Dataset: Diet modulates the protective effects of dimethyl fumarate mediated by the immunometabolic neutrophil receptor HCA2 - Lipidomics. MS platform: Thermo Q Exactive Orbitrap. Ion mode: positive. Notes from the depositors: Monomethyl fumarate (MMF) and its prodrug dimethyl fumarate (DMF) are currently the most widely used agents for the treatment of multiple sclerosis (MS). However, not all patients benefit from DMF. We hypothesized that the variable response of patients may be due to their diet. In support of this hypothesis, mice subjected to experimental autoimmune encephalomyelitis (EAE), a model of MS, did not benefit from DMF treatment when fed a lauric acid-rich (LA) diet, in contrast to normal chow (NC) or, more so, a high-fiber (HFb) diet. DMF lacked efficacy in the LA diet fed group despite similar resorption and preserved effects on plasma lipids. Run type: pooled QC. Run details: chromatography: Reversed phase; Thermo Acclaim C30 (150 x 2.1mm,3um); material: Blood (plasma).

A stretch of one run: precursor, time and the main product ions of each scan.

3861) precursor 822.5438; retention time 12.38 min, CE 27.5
81.0703  2 | 86.0967  23 | 95.0857  2 | 146.9823  60 | 184.0740  100 | 465.2400  3 | 617.5521  11 | 639.5348  29 | 763.5291  5 | 822.5374  3

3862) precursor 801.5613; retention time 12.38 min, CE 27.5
86.0967  4 | 184.0741  100 | 185.0775  12

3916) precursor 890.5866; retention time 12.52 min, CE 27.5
71.0589  7 | 75.9250  5 | 86.0968  40 | 91.9510  29 | 146.9823  91 | 184.0739  52 | 217.7921  7 | 224.1638  6 | 250.8141  6 | 408.7568  6 | 579.0760  8 | 617.5473  21 | 632.0880  7 | 639.5353  100 | 763.5291  37 | 822.6021  29

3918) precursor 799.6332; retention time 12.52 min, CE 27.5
86.0967  4 | 91.9522  4 | 184.0740  100 | 185.0776  22 | 186.0780  10

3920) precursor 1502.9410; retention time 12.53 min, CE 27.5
112.9353  10 | 126.0557  29 | 128.5236  10 | 138.0559  20 | 144.0658  25 | 145.0688  9 | 164.0153  10 | 167.1882  8 | 168.0652  10 | 186.0767  61 | 186.6984  9 | 187.0800  15 | 204.0871  100 | 205.0910  27 | 205.8317  10 | 264.2690  57 | 265.2718  45 | 266.2763  11 | 282.2779  9 | 290.0882  21 | 395.6231  9 | 523.7203  10 | 551.6051  10 | 600.0939  9 | 622.5855  10 | 887.5209  11 | 1066.2655  10

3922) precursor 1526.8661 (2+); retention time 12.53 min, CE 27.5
251.1605  5 | 255.8940  5 | 263.1873  6 | 278.7322  6 | 323.5839  5 | 352.0636  15 | 367.2679  6 | 392.7548  6 | 622.7986  7 | 987.8489  7 | 1197.8000  100 | 1305.7854  10 | 1508.8628  16 | 1526.8600  27 | 2023.2747  10 | 2540.8733  9

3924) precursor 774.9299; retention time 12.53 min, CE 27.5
81.0702  3 | 86.0967  2 | 91.9534  4 | 120.9667  8 | 164.0089  7 | 184.0739  100 | 185.0772  7 | 186.0774  4 | 307.3010  3 | 352.0608  10 | 482.5250  2 | 510.1467  2 | 623.8469  2 | 633.5198  5 | 731.5012  3

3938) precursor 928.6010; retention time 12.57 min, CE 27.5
86.0968  30 | 91.9538  25 | 122.9243  8 | 146.9824  85 | 246.0602  8 | 319.6678  8 | 356.9039  8 | 401.0549  8 | 472.8233  10 | 655.5663  21 | 677.5523  100 | 686.4757  9 | 801.5364  36 | 860.6041  22

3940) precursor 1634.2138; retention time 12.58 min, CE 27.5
115.1483  9 | 116.0939  10 | 142.4962  11 | 145.3830  12 | 146.9821  39 | 154.2640  11 | 181.2945  10 | 182.7155  11 | 184.0741  23 | 204.5965  13 | 244.0961  14 | 282.0899  13 | 380.9418  17 | 473.2856  19 | 478.1919  19 | 639.5352  63 | 651.5364  100 | 652.5376  22 | 775.5301  43 | 834.6092  36 | 1367.9669  21

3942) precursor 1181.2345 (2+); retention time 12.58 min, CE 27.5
183.0830  6 | 184.0748  8 | 218.0647  8 | 261.9200  7 | 307.4730  9 | 315.7503  8 | 651.5331  91 | 652.5415  28 | 775.5273  31 | 776.5280  15 | 834.6059  27 | 835.6146  12 | 857.5517  10 | 1197.8005  100 | 1198.7876  44 | 1305.7751  14 | 1493.4321  12 | 1508.8500  14 | 1509.8632  15 | 1526.8760  32

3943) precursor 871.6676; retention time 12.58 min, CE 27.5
86.0966  16 | 91.9476  29 | 91.9537  82 | 184.0741  100 | 195.1881  15 | 277.0264  15 | 301.9814  14 | 309.7769  14 | 328.7427  14 | 378.8225  13 | 466.7721  14 | 568.4437  16 | 636.1910  15

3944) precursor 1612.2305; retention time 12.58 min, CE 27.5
146.9820  8 | 182.3269  6 | 184.0740  100 | 197.2947  4 | 524.0307  7 | 1338.5701  10

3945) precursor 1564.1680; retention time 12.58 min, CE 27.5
109.0325  5 | 120.3748  4 | 123.8786  4 | 145.6671  4 | 151.3246  5 | 156.1207  5 | 176.5454  6 | 177.8998  5 | 184.0740  100 | 216.5645  6 | 242.7496  7 | 295.2338  7 | 411.1169  8 | 421.4065  7 | 608.6122  8 | 897.4598  9 | 1065.3060  9 | 1470.8419  11

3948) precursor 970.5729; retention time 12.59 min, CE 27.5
86.0965  37 | 91.9525  32 | 146.9823  49 | 164.9993  7 | 277.2722  8 | 341.3055  9 | 398.4088  8 | 651.5341  100 | 775.5233  27 | 834.6030  31

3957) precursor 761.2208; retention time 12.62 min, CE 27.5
73.0470  11 | 91.0577  28 | 91.9486  4 | 114.0743  5 | 149.0455  9 | 167.0560  29 | 168.0560  8 | 169.0524  7 | 184.0740  100 | 185.0774  10 | 225.0435  14 | 226.0444  6 | 227.0424  4 | 239.0955  18 | 240.0960  11 | 241.0935  8 | 281.0531  4 | 299.0625  44 | 300.0631  31 | 301.0604  34 | 302.0606  14 | 344.9789  4 | 346.9771  4 | 347.9776  4 | 355.0724  6 | 356.0716  7 | 357.0699  7 | 359.0301  19 | 360.0297  23 | 361.0271  23 | 362.0276  12 | 415.0389  4 | 416.0408  8 | 417.0371  8 | 418.0372  9 | 431.0921  4

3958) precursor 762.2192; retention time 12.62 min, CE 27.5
73.0470  5 | 86.0968  3 | 91.0577  17 | 91.9537  3 | 93.0545  3 | 114.0736  3 | 149.0453  4 | 167.0559  15 | 168.0560  4 | 169.0527  5 | 184.0740  100 | 185.0778  6 | 225.0429  5 | 227.0415  4 | 239.0957  8 | 240.0965  4 | 241.0928  6 | 281.0508  2 | 299.0630  17 | 300.0632  11 | 301.0603  22 | 302.0609  6 | 303.0586  5 | 346.9740  3 | 355.0711  2 | 357.0674  4 | 359.0292  6 | 360.0299  7 | 361.0273  13 | 362.0276  5 | 363.0262  5 | 416.0380  2 | 417.0362  5 | 418.0361  3 | 419.0342  4

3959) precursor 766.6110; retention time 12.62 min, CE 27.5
86.0967  4 | 184.0740  100

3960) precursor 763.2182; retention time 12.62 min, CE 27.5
86.0967  3 | 91.0577  5 | 91.9499  4 | 167.0559  6 | 168.0566  3 | 184.0739  100 | 185.0777  8 | 186.0779  2 | 225.0440  2 | 241.0925  3 | 299.0626  6 | 300.0638  4 | 301.0604  13 | 302.0611  5 | 361.0273  4 | 362.0270  4 | 418.0388  2

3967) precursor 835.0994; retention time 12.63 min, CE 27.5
71.0858  4 | 86.0967  43 | 91.9482  4 | 91.9541  7 | 109.1017  3 | 123.1173  3 | 146.9822  100 | 184.0739  6 | 341.3053  14 | 491.2560  5 | 533.5369  3 | 629.5503  8 | 630.5521  5 | 651.5348  82 | 652.5389  26 | 719.1293  3 | 775.5245  12 | 776.5289  3 | 779.1685  3 | 779.3174  3

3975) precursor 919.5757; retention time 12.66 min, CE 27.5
65.0331  11 | 86.0969  28 | 91.9478  23 | 91.9539  38 | 112.0654  13 | 143.8117  12 | 146.9828  51 | 196.0864  12 | 342.7601  13 | 468.2809  13 | 651.5319  100 | 775.5261  46 | 834.5985  28 | 870.9299  14

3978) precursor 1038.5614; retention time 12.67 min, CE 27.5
78.1031  12 | 86.0966  15 | 91.9479  16 | 91.9532  31 | 146.9824  30 | 213.2606  13 | 243.0426  13 | 314.9360  16 | 369.8877  15 | 425.0557  13 | 651.5361  100 | 695.7413  16 | 707.6292  13 | 775.5237  58 | 834.5931  37

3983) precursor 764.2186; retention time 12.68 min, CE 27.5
86.0967  3 | 91.9522  3 | 184.0739  100 | 185.0774  16 | 186.0785  3

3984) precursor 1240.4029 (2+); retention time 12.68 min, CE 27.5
230.9269  19 | 239.1470  20 | 249.7866  22 | 319.1920  18 | 395.2537  27 | 651.5302  100 | 775.5330  61 | 834.6075  52 | 835.6092  31 | 896.4158  26 | 987.9631  27 | 2363.2493  33

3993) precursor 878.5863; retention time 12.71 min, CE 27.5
78.9634  7 | 86.0970  30 | 91.9485  17 | 91.9547  14 | 146.9822  100 | 332.1735  8 | 564.6998  9 | 605.5543  23 | 627.5347  63 | 751.5247  33 | 810.5948  28

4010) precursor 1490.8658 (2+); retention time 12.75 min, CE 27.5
411.6198  12 | 535.9995  10 | 589.9158  11 | 1171.7942  89 | 1172.7872  100 | 1173.7909  24 | 1500.8606  16 | 1501.8458  14 | 1871.1382  13

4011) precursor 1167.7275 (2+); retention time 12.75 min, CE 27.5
177.1520  24 | 222.1338  23 | 350.1821  23 | 631.4330  29 | 651.5338  79 | 775.5214  36 | 1171.7885  100 | 1172.7924  50 | 2096.2031  33

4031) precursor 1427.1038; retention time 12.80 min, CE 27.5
146.9822  53 | 289.9161  16 | 565.4361  15 | 616.6444  16 | 651.5305  100 | 690.6585  14 | 775.5244  42 | 834.5925  18

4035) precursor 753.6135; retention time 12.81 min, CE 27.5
91.9527  17 | 184.0740  100 | 260.0218  6 | 484.7390  5

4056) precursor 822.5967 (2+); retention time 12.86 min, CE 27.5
125.0000  2 | 146.9823  20 | 184.0740  100 | 185.0771  4 | 465.2371  3 | 617.5500  11 | 639.5337  40 | 763.5281  17 | 1318.1565  2

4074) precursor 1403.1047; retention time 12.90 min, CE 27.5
146.9821  100 | 411.3393  9 | 601.5121  13 | 605.5511  36 | 627.5333  63 | 751.5296  50 | 810.6003  36

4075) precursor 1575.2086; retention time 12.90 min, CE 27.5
125.0001  3 | 146.9824  9 | 184.0739  100 | 185.0762  3 | 198.0892  4 | 557.3560  2 | 627.5387  3 | 628.5375  3 | 788.6154  4 | 810.6074  3 | 811.6030  3 | 1260.6487  2

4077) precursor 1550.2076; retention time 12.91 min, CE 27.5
124.9999  2 | 184.0740  100 | 762.6074  2 | 788.6198  3

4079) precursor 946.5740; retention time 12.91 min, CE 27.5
86.0967  32 | 91.9514  40 | 146.9824  100 | 166.0859  9 | 171.2005  9 | 221.8879  9 | 277.9069  10 | 357.8232  9 | 496.6732  9 | 605.5493  34 | 607.0172  9 | 627.5355  81 | 751.5289  46 | 810.5922  36

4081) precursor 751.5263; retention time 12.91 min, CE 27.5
90.1227  5 | 90.9530  5 | 91.9493  20 | 95.0854  6 | 97.1008  6 | 146.9824  100 | 156.8463  6 | 222.7632  5 | 320.1025  5 | 605.5505  13 | 627.5378  27

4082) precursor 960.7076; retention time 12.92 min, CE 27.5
91.9474  18 | 91.9536  38 | 118.8450  8 | 146.9818  14 | 219.1754  28 | 227.7428  8 | 601.5211  100 | 605.5500  11 | 627.5384  10

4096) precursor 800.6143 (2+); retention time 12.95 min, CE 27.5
125.0002  2 | 184.0741  100

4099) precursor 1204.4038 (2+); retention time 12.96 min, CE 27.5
198.0894  4 | 467.2557  4 | 605.5530  33 | 606.5563  9 | 627.5342  100 | 628.5379  34 | 751.5277  76 | 752.5308  23 | 810.6010  95 | 811.6037  38 | 812.6103  2

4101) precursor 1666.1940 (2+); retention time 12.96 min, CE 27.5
605.5528  11 | 627.5348  51 | 734.2902  2 | 737.7797  2 | 743.6656  2 | 751.5272  49 | 802.6400  3 | 810.6015  100 | 811.6002  6 | 1018.0982  2 | 1595.2725  2 | 1598.2317  8

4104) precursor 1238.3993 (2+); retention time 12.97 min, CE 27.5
198.0894  3 | 467.2557  3 | 605.5535  23 | 606.5562  6 | 627.4297  3 | 627.5345  73 | 628.5359  15 | 751.5278  63 | 752.5320  18 | 753.5359  2 | 810.6008  100 | 811.6043  31 | 1598.1981  4 | 1599.2310  3 | 1653.0389  2

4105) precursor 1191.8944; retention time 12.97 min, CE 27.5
86.0968  31 | 91.9477  21 | 91.9541  41 | 122.9530  7 | 146.9825  100 | 332.1452  9 | 601.5124  15 | 605.5494  12 | 606.5491  11 | 627.5331  28 | 628.5356  14 | 725.5047  11 | 751.5244  18 | 785.5762  8 | 810.5963  17 | 814.5342  8 | 895.1679  8 | 919.4788  10 | 982.3997  9
